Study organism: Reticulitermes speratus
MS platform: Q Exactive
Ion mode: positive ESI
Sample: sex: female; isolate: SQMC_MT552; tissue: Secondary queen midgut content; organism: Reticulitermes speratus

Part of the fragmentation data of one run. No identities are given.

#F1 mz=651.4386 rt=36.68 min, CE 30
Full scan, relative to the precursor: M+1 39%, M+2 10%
Large (> 15 %) at m/z 89.0603 / 91.5934 / 148.6242 / 167.2937 / 369.7355.
Small (≤ 15 %) at m/z 52.8588 / 56.9760 / 88.5846 / 108.7894 / 143.6057.

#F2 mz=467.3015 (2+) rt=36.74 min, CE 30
Large (> 15 %) at m/z 89.0606 / 133.0863 / 177.1129.
Small (≤ 15 %) at m/z 73.0289 / 80.0554 / 87.0451 / 91.5955 / 102.0682 / 124.0812 / 155.0999.

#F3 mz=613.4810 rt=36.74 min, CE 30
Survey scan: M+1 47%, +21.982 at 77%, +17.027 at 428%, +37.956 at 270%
Large (> 15 %) at m/z 69.0710 / 81.0704 / 89.9491 / 119.0857 / 131.0859 / 135.1167 / 158.0335 / 173.1332 / 477.7488 / 517.9857.

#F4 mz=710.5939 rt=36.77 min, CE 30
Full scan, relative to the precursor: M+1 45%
Large (> 15 %) at m/z 51.9087 / 85.1008 / 88.9202 / 109.1017 / 439.3459 / 530.0749 / 678.1718.

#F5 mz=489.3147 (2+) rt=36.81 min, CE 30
Large (> 15 %) at m/z 87.0449 / 89.0606 / 91.5923 / 133.0863 / 177.1128.
Small (≤ 15 %) at m/z 73.0291 / 80.0551 / 107.0708 / 146.0937 / 221.1386.

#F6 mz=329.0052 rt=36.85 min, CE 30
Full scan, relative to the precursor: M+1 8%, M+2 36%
Large (> 15 %) at m/z 98.9848.
Small (≤ 15 %) at m/z 79.0065 / 159.0423 / 174.9926 / 176.9890 / 184.9699 / 198.8874 / 227.0167.

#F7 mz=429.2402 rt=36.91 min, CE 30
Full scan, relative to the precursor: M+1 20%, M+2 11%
Large (> 15 %) at m/z 62.9217 / 67.9806 / 82.0657 / 176.9428 / 218.9634.

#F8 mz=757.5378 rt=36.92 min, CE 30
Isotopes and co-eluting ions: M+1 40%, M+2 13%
Large (> 15 %) at m/z 57.0709 / 71.0863 / 109.1018 / 184.0736 / 225.0424 / 281.8704 / 299.0627 / 359.0291 / 423.0389 / 475.0977.

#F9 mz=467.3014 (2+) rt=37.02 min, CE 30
Large (> 15 %) at m/z 89.0605 / 133.0862 / 177.1124.
Small (≤ 15 %) at m/z 73.0292 / 80.0554 / 87.0446 / 91.5913 / 102.0680 / 124.0808 / 149.1175.

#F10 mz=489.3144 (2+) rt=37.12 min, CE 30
Large (> 15 %) at m/z 89.0606 / 91.5932 / 102.0683 / 133.0863 / 177.1121.
Small (≤ 15 %) at m/z 73.0292 / 80.0553 / 87.0447 / 221.1387 / 327.2538.

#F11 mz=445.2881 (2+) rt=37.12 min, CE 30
Large (> 15 %) at m/z 89.0606 / 91.5901 / 133.0865 / 177.1134 / 203.1287.
Small (≤ 15 %) at m/z 73.0292 / 80.0552 / 87.0449 / 91.5961 / 149.1182.

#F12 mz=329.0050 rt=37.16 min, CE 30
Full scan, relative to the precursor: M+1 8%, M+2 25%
Large (> 15 %) at m/z 98.9848.
Small (≤ 15 %) at m/z 79.0836 / 112.8960 / 159.0302 / 159.0423 / 174.9925 / 176.9895 / 184.9691.

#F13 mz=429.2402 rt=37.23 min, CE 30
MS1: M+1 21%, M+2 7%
Large (> 15 %) at m/z 61.1444 / 91.5909 / 91.5971 / 94.9791 / 125.3868 / 169.5517 / 177.5111 / 208.5466 / 245.3567 / 327.0786.

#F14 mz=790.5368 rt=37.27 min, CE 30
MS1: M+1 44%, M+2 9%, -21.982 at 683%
Large (> 15 %) at m/z 184.0739 / 185.0775 / 790.5280.
Small (≤ 15 %) at m/z 86.0971 / 167.9804 / 185.9914 / 186.0789 / 441.2381 / 506.2637 / 605.5483.

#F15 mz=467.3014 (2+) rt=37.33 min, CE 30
Large (> 15 %) at m/z 89.0605 / 91.5915 / 102.0681 / 133.0865 / 177.1121.
Small (≤ 15 %) at m/z 73.0290 / 80.0552 / 87.0446 / 124.0808 / 149.1174.

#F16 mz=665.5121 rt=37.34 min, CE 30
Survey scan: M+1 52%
Large (> 15 %) at m/z 84.9117 / 90.9392 / 99.1354 / 129.0111 / 168.1226 / 665.5078.

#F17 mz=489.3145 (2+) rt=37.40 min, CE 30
Large (> 15 %) at m/z 89.0606 / 133.0862 / 177.1128.
Small (≤ 15 %) at m/z 73.0290 / 80.0553 / 87.0448 / 91.5924 / 131.0704 / 149.1173 / 221.1376.

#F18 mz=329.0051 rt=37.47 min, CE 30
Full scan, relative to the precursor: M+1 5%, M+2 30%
Large (> 15 %) at m/z 98.9848.
Small (≤ 15 %) at m/z 112.8961 / 114.8948 / 116.9953 / 159.0421 / 174.9927 / 176.9900 / 184.9698 / 197.1279 / 227.0167.

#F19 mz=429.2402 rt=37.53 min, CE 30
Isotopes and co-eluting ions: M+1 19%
Large (> 15 %) at m/z 69.3175 / 83.6100 / 89.7728 / 91.5927 / 129.6451 / 149.4769 / 155.8725 / 199.0686.

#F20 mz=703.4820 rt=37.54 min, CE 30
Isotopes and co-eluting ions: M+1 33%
Large (> 15 %) at m/z 84.9123 / 319.1949 / 320.1979 / 321.2104 / 337.2058 / 339.2211 / 375.2208 / 379.2520 / 381.2683.
Small (≤ 15 %) at m/z 340.2259.

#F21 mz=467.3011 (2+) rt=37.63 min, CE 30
Large (> 15 %) at m/z 73.0292 / 89.0605 / 133.0864 / 177.1123.
Small (≤ 15 %) at m/z 80.0552 / 87.0447 / 91.5918 / 102.0679 / 155.1002 / 221.1392.

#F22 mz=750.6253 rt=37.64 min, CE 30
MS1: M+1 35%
Large (> 15 %) at m/z 67.0549 / 95.0864 / 109.1018 / 149.1343 / 242.1706 / 561.4905 / 664.4667.

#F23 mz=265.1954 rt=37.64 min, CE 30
Large (> 15 %) at m/z 84.9606 / 97.0083 / 102.9709 / 127.0733 / 139.0730 / 145.0173 / 163.0282 / 205.0751.
Small (≤ 15 %) at m/z 139.0550 / 181.0396.

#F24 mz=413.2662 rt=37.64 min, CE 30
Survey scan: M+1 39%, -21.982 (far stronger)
Large (> 15 %) at m/z 208.9570 / 226.9668 / 239.1798 / 251.0038 / 269.0142 / 311.0612 / 356.9633 / 413.2713.

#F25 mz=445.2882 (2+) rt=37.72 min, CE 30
Large (> 15 %) at m/z 89.0606 / 91.5951 / 133.0863 / 177.1128 / 203.1283.
Small (≤ 15 %) at m/z 73.0291 / 87.0445 / 91.5889 / 102.0683 / 107.0714.

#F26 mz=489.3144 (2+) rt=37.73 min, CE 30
Large (> 15 %) at m/z 87.0446 / 89.0605 / 91.5930 / 133.0864 / 177.1121.
Small (≤ 15 %) at m/z 73.0293 / 102.0683 / 124.0810 / 149.1177 / 221.1383.

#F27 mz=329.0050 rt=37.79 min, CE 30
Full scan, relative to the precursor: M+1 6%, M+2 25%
Large (> 15 %) at m/z 98.9848.
Small (≤ 15 %) at m/z 90.9769 / 116.9954 / 147.1272 / 159.0420 / 174.9927 / 176.9895 / 184.9701 / 227.0178 / 280.8702.

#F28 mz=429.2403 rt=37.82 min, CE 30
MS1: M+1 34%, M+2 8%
Large (> 15 %) at m/z 62.0163 / 90.9772 / 97.0250 / 327.0797 / 372.3792.

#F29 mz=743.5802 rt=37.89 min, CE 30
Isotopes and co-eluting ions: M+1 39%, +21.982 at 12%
Large (> 15 %) at m/z 98.8860 / 150.9868 / 229.2672 / 297.2980 / 350.8524 / 486.5761 / 574.1734 / 743.5751.

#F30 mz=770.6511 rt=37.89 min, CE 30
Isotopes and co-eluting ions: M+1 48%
Large (> 15 %) at m/z 67.0551 / 71.0499 / 81.0704 / 95.0863 / 109.1020 / 439.3424 / 453.3580 / 493.3913 / 507.4043 / 549.4858.

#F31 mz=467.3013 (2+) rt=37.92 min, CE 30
Large (> 15 %) at m/z 87.0446 / 89.0606 / 91.5924 / 133.0862 / 177.1124.
Small (≤ 15 %) at m/z 73.0291 / 80.0554 / 102.0683 / 149.1179 / 155.0991.

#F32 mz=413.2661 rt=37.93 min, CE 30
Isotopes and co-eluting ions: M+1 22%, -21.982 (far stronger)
Large (> 15 %) at m/z 226.9674 / 251.0030 / 269.0139 / 311.0608 / 413.2701.
Small (≤ 15 %) at m/z 74.9408.

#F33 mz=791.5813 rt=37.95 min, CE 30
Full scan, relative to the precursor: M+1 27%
Large (> 15 %) at m/z 70.9711 / 83.9800 / 169.8099 / 184.0740 / 193.2416 / 519.6962 / 542.7360 / 645.5032 / 712.4247.

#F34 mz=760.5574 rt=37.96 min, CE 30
Large (> 15 %) at m/z 91.0583 / 95.0864 / 167.0567 / 184.0735 / 225.0414 / 299.0612 / 301.0578 / 361.0253 / 417.0368 / 733.9609.

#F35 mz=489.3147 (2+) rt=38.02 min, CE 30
Large (> 15 %) at m/z 89.0604 / 91.5941 / 133.0863 / 177.1125.
Small (≤ 15 %) at m/z 73.0291 / 80.0552 / 87.0446 / 102.0684 / 124.0811 / 131.0705.

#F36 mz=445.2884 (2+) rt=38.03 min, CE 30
Large (> 15 %) at m/z 89.0606 / 91.5944 / 133.0863 / 177.1121 / 203.1285.
Small (≤ 15 %) at m/z 80.0550 / 87.0449 / 102.0682 / 124.0807 / 204.1308.

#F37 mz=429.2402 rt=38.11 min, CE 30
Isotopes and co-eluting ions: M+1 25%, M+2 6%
Large (> 15 %) at m/z 60.9502 / 110.0365 / 128.1484 / 198.1534 / 256.0101 / 274.8875 / 340.2257 / 422.0734.

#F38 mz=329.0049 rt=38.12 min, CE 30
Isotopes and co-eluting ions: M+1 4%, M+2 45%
Large (> 15 %) at m/z 98.9848.
Small (≤ 15 %) at m/z 90.9775 / 105.9970 / 116.9954 / 159.0420 / 174.9922 / 176.9898 / 184.9691 / 227.0170 / 243.0238.

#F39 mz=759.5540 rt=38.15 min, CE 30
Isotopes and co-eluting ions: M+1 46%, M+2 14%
Large (> 15 %) at m/z 81.0708 / 91.0578 / 95.0862 / 167.0559 / 184.0739 / 239.0962 / 299.0627 / 300.0619 / 301.0561 / 619.5665.

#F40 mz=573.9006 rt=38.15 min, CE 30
Large (> 15 %) at m/z 234.2218.
Small (≤ 15 %) at m/z 252.2321 / 318.7922 / 336.8027 / 363.7898 / 381.8020 / 408.7867 / 426.7981 / 468.8457 / 489.8047.

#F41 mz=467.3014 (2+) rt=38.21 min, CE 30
Large (> 15 %) at m/z 89.0606 / 102.0685 / 133.0864 / 177.1128.
Small (≤ 15 %) at m/z 73.0291 / 80.0554 / 87.0448 / 91.5891 / 91.5952 / 149.1177.

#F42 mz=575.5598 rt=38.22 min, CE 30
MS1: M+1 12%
Large (> 15 %) at m/z 234.2221 / 235.2253.
Small (≤ 15 %) at m/z 89.0121 / 201.2065 / 234.2464.

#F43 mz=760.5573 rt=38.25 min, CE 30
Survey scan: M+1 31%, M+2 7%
Large (> 15 %) at m/z 71.0864 / 91.0580 / 109.1019 / 110.9097 / 184.0732 / 300.0641 / 301.0575 / 312.1779 / 619.5619 / 620.5704.

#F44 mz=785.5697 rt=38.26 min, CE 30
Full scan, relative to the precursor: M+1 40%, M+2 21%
Large (> 15 %) at m/z 55.9116 / 66.0269 / 82.9527 / 174.1308 / 184.0733 / 320.8659 / 455.3391.

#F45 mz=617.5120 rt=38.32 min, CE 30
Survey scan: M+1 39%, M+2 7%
Large (> 15 %) at m/z 617.5084.
Small (≤ 15 %) at m/z 52.8927 / 62.0481 / 96.9906 / 172.0601 / 192.1251 / 344.3443 / 462.2625 / 602.5396.

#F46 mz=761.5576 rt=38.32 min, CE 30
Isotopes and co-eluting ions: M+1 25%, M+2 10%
Large (> 15 %) at m/z 64.9457 / 76.0539 / 148.0572 / 184.0741 / 228.7863 / 301.0581 / 414.2109 / 443.8448.

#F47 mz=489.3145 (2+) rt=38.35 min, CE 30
Large (> 15 %) at m/z 89.0605 / 133.0863 / 177.1130.
Small (≤ 15 %) at m/z 73.0291 / 80.0553 / 87.0448 / 91.5951 / 102.0681 / 124.0810 / 199.1264.

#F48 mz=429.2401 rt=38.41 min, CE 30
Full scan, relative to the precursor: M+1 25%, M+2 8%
Large (> 15 %) at m/z 94.9323 / 112.8964 / 178.0871 / 327.0804 / 369.7712.

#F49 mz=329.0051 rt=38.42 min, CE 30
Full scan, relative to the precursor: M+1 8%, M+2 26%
Large (> 15 %) at m/z 98.9849.
Small (≤ 15 %) at m/z 90.9773 / 159.0423 / 174.9926 / 176.9898 / 184.9691 / 227.0158 / 244.9260 / 266.7639 / 295.8011.

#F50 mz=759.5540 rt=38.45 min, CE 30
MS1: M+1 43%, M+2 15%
Large (> 15 %) at m/z 73.0473 / 91.0581 / 184.0738 / 239.0960 / 299.0630 / 359.0285 / 360.0311 / 396.9397 / 613.1386 / 745.2183.

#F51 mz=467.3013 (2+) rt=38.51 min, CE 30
Large (> 15 %) at m/z 89.0606 / 91.5946 / 133.0863 / 177.1124.
Small (≤ 15 %) at m/z 73.0290 / 80.0554 / 87.0448 / 102.0681 / 124.0812 / 149.1177.

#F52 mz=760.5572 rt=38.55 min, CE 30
Large (> 15 %) at m/z 80.0317 / 91.0585 / 102.9802 / 184.0744 / 294.7822 / 299.0627.

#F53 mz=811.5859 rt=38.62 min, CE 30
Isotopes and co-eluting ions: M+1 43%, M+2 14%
Large (> 15 %) at m/z 102.0042 / 116.1011 / 128.0143 / 177.7933 / 340.3191 / 466.5718.

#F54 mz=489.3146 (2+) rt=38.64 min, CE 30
Large (> 15 %) at m/z 80.0553 / 87.0449 / 89.0606 / 91.5954 / 133.0863 / 177.1122.
Small (≤ 15 %) at m/z 73.0292 / 149.1180 / 221.1386 / 327.2549.

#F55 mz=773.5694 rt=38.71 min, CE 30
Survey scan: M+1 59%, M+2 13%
Large (> 15 %) at m/z 69.9570 / 80.0014 / 94.0481 / 135.1338 / 184.0742 / 237.2239 / 377.1949 / 443.4526 / 771.8354.

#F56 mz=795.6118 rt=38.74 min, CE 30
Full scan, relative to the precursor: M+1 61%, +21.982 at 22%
Large (> 15 %) at m/z 83.0866 / 109.1024 / 135.1173 / 339.3577 / 493.3862 / 515.3751 / 562.4656 / 583.0212 / 786.6640 / 795.6021.

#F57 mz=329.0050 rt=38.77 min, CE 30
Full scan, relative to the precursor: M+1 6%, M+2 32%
Large (> 15 %) at m/z 98.9848.
Small (≤ 15 %) at m/z 90.9773 / 116.9955 / 159.0421 / 174.9923 / 176.9892 / 184.9696 / 200.2218 / 203.8444 / 227.0170.

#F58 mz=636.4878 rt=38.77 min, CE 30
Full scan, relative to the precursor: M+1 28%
Large (> 15 %) at m/z 77.0119 / 116.1563 / 541.3587 / 549.0779 / 609.9270.

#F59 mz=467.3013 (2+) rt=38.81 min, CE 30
Large (> 15 %) at m/z 87.0450 / 89.0606 / 133.0863 / 177.1127.
Small (≤ 15 %) at m/z 80.0552 / 91.5943 / 102.0681 / 149.1178 / 155.0991 / 221.1387.

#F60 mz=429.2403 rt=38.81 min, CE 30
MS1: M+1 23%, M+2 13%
Large (> 15 %) at m/z 79.8107 / 80.5573 / 85.5132 / 91.5928 / 103.4010 / 140.3317 / 144.5849 / 210.3620 / 229.1322 / 327.0788.
